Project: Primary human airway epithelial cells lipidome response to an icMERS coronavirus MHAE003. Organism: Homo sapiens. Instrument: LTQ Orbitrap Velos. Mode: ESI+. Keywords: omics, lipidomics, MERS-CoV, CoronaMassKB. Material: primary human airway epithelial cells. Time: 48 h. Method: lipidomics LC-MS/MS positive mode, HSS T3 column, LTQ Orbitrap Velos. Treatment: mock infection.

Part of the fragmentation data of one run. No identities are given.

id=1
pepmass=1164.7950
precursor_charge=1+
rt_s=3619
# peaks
1150.3136; 324
1147.8330; 539
1147.0552; 999
1134.8102; 357
1133.2188; 239
1131.3258; 224
1070.0896; 347
1054.4349; 405
1053.4337; 379
883.3018; 151
864.2261; 177
771.8495; 166
659.0360; 327
604.6266; 351
560.5650; 645
559.6136; 153
533.5336; 261
418.3619; 388

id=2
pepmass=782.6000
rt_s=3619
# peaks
764.8420; 300
763.8649; 105
723.7698; 232
722.9771; 35
641.8357; 140
599.8278; 27
393.4693; 207
392.4644; 705
391.4557; 999
390.4534; 599
184.1897; 24

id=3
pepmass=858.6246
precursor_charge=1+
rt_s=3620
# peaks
841.0721; 190
840.0780; 83
824.1130; 24
800.9839; 87
800.2137; 28
799.2457; 31
746.9247; 21
745.8853; 27
717.9241; 79
673.8611; 999
603.8697; 46
590.4978; 23
247.1753; 21
246.1953; 813
196.9683; 20
195.2467; 33
184.9931; 20
184.1113; 126

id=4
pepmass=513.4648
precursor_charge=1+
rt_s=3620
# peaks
496.6579; 48
495.7351; 166
478.7542; 20
457.4747; 117
219.2123; 86
217.2778; 40
203.2055; 35
201.2326; 999
173.1752; 225
158.2035; 24

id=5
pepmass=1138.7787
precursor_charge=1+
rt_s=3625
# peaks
1122.2604; 244
1121.2124; 999
1102.7520; 204
1094.0764; 233
1081.4563; 203
1077.5261; 165
1059.4949; 266
1027.0559; 417
1026.0356; 188
1006.4897; 247
995.2844; 178
977.0413; 468
668.7285; 146
566.5863; 142
548.7042; 162
540.5871; 146
536.5245; 190
461.3201; 144

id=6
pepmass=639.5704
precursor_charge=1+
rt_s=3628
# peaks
622.7152; 126
621.8351; 999
620.9531; 181
607.7652; 51
604.9062; 104
603.6256; 41
583.6067; 575
527.5708; 68
497.7849; 46
467.7666; 34
385.4420; 37
312.3848; 247
305.9775; 39
305.3609; 319
296.7678; 43
284.3226; 218
283.3495; 359
205.2088; 32

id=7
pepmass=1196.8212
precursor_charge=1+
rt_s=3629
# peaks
1179.4291; 596
1178.5194; 446
1160.2057; 133
1139.1002; 263
1120.9979; 323
1085.3073; 390
1067.8339; 145
1035.0554; 999
1013.1528; 137
915.1293; 154
873.0432; 615
866.0559; 142
854.8485; 305
710.9691; 809
693.2005; 191
632.5699; 161
539.7202; 145
539.0529; 167

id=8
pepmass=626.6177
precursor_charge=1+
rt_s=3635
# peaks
609.7648; 123
608.8441; 999
607.8424; 53
594.7747; 28
591.8192; 25
590.7431; 31
570.6009; 787
569.6819; 108
568.7441; 182
566.8857; 36
552.8274; 23
514.5701; 39
510.8102; 34
482.6787; 125
468.7157; 20
454.7014; 82
452.6875; 25
426.7922; 22

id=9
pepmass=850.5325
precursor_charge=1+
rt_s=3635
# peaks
830.6880; 45
746.0294; 45
674.1207; 44
557.4258; 51
526.0435; 45
480.5114; 70
428.7295; 46
380.3182; 43
314.1853; 38
259.9735; 39
255.2310; 104
249.9225; 40
246.0885; 999
185.0773; 63
184.0730; 426
148.1117; 84
111.9540; 37
93.0811; 39

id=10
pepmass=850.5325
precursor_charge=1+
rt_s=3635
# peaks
833.9849; 262
832.9167; 999
832.0447; 286
792.9197; 302
791.8785; 560
790.5800; 517
763.8701; 204
709.9558; 479
665.9171; 344
521.3551; 244
481.6847; 308
480.7399; 837
447.3707; 239
429.5135; 192
373.3187; 198
371.2125; 360
246.1503; 814
184.1865; 195

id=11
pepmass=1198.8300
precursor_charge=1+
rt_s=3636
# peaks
1181.3507; 899
1163.4105; 198
1139.1624; 241
1128.0464; 220
1123.5090; 160
1055.3175; 235
1037.1158; 999
1019.0571; 387
860.9355; 282
798.8068; 192
762.9822; 218
712.0981; 219
695.0502; 158
692.5972; 160
675.1679; 178
639.6335; 270
595.6953; 241
594.8041; 176

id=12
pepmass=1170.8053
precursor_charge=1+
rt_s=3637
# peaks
1154.3599; 231
1153.1606; 999
1140.4291; 369
1113.1299; 350
1054.7533; 552
1032.4027; 281
1009.1130; 878
1008.2208; 228
991.0756; 407
985.2804; 251
916.1664; 293
846.9355; 530
793.7643; 633
725.8992; 248
684.8547; 427
667.0619; 442
586.6434; 271
557.7917; 273

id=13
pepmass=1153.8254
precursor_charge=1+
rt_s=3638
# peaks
1137.3022; 999
1123.2148; 272
1051.0500; 526
992.9110; 633
991.3354; 366
953.1724; 272
921.9843; 513
888.8625; 251
869.1613; 474
767.8636; 268
668.8829; 431
667.8553; 402
631.8112; 404
625.9622; 352
594.5701; 262
525.5005; 426
498.5387; 944
441.4937; 309

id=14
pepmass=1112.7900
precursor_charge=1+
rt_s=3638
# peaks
1096.1533; 284
1095.2721; 999
1008.3641; 181
1000.1057; 171
979.1464; 287
974.1149; 193
951.2274; 249
935.2882; 227
911.0343; 191
771.8861; 215
664.6530; 263
654.7030; 438
579.5530; 190
553.1730; 193
551.4535; 244
526.3826; 251
507.4803; 305
498.5443; 290

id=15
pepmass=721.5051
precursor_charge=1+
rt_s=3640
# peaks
704.9861; 43
703.9371; 112
702.9015; 85
675.9586; 63
665.8821; 37
663.9772; 27
662.9242; 40
580.7500; 82
579.7870; 57
465.7018; 24
371.2336; 310
185.1337; 71
184.1935; 999

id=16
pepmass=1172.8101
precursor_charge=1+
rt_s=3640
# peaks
1155.2494; 539
1154.5803; 273
1137.2343; 363
1093.6207; 359
1092.2904; 968
1034.1910; 544
1012.2440; 380
1011.2500; 838
1009.9198; 999
897.4092; 262
880.4113; 361
849.2400; 458
686.9268; 595
614.0386; 316
585.7262; 381
551.5433; 247
500.3641; 421
464.3035; 347

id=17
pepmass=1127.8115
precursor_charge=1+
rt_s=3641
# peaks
1111.2527; 573
1110.1603; 999
1092.2246; 158
1054.3010; 172
1022.0337; 157
1016.0715; 239
641.6728; 186
594.7478; 163
559.7212; 176
540.3525; 290
525.5477; 482
524.5775; 308
523.4553; 266
515.5692; 164
500.5021; 238
489.4813; 407
454.4567; 179
442.8170; 183

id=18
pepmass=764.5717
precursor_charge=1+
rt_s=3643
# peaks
764.5732; 35
721.5189; 50
365.3410; 515
294.3070; 28
293.3028; 130
292.2993; 124
186.0773; 113
185.0767; 236
184.0731; 999
164.0083; 35
124.9994; 21
109.1008; 21
102.1280; 22

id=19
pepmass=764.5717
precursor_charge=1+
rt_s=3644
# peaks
747.8828; 84
746.9147; 426
745.8450; 185
721.6741; 546
706.8800; 71
701.9099; 65
665.7305; 539
664.7124; 213
663.6698; 161
635.6388; 111
623.7708; 194
579.7218; 504
578.8263; 69
577.7681; 86
366.3624; 73
186.0378; 140
185.0813; 291
184.1037; 999

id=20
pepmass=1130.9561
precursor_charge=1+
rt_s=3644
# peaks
1126.3650; 98
1113.1459; 644
1095.2733; 126
1055.0035; 120
1050.3228; 167
1019.2653; 118
1016.0195; 122
969.9580; 182
969.0867; 812
880.0389; 116
806.9563; 146
649.1136; 101
644.8361; 999
626.9019; 792
569.6823; 100
554.8208; 109
546.5209; 125
526.6194; 175

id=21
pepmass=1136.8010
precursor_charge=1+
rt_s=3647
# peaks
1119.1588; 100
1025.2340; 215
1000.3938; 53
975.0392; 216
813.2430; 136
812.6136; 138
650.9654; 999
589.8349; 154
559.5690; 104
534.2766; 39
521.5145; 209
513.5076; 256
431.1306; 39
378.7356; 62
261.8758; 49

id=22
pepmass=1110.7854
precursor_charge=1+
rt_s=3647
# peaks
1093.2837; 583
1051.4393; 74
1044.2673; 117
1036.4847; 472
899.0605; 324
841.4236; 73
833.0247; 57
742.8491; 213
624.8878; 999
605.8317; 90
551.5686; 240
508.4767; 331
506.4916; 70
485.5861; 406
470.3823; 84
401.2997; 199
358.2761; 203
298.3377; 116

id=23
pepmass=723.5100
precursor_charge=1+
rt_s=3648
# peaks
706.7743; 608
705.8997; 999
704.9103; 551
678.8193; 608
677.9226; 387
677.2189; 96
667.7883; 610
666.6459; 132
665.5531; 135
664.6772; 561
663.7705; 215
622.7595; 228
622.0128; 228
599.7966; 200
568.7690; 108
565.6547; 90
185.1016; 162
184.1584; 476

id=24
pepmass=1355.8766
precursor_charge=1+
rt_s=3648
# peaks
1338.4966; 181
1253.8508; 163
1175.5068; 145
1164.1600; 161
1065.2642; 999
973.7552; 83
919.2100; 110
902.9674; 188
887.2810; 119
854.8772; 246
829.2521; 134
788.8539; 224
786.7712; 142
772.9226; 227
769.7594; 150
751.5588; 149
745.0633; 95
648.5116; 88

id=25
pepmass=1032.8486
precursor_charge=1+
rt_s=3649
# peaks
1015.2170; 999
1001.1613; 355
979.1516; 212
976.9233; 371
920.9475; 226
746.8538; 310
694.0271; 389
616.9404; 210
613.7180; 235
603.8689; 239
565.8703; 819
564.8889; 588
474.4137; 278
448.5502; 433
428.4443; 273
422.4021; 261
420.3417; 427
371.4532; 266

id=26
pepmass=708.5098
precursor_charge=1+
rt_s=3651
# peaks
700.1574; 25
665.9883; 22
663.4528; 999
607.3903; 996
551.3280; 540
543.1326; 20
495.2641; 200
439.1894; 35
338.3108; 34
333.0006; 22
316.7891; 22
315.2754; 26
266.2846; 37
248.1519; 21
185.0765; 134
184.0731; 544
135.0510; 20

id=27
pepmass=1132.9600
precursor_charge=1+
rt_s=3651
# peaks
971.7120; 145
970.7155; 999
808.6702; 44
721.9814; 21
551.3269; 26
527.1561; 41
427.2657; 24
310.0481; 20
260.2357; 21

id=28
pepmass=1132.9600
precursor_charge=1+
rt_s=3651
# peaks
972.0813; 462
971.0332; 999
646.8146; 104
645.6316; 91
628.8569; 85
627.9302; 126

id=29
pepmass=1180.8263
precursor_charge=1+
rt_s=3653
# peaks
1163.3003; 320
1149.2517; 246
1137.3306; 205
1093.6493; 155
1069.2255; 110
1019.0957; 680
856.9895; 370
792.7441; 73
773.0399; 175
746.9668; 64
744.0552; 86
694.9581; 999
676.9684; 119
659.0533; 125
611.9048; 84
578.7229; 261
571.4586; 114
508.7613; 117

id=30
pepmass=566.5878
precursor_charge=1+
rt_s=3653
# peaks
549.7584; 132
548.7902; 999
547.7534; 764
532.7941; 32
510.7298; 26
283.3472; 169
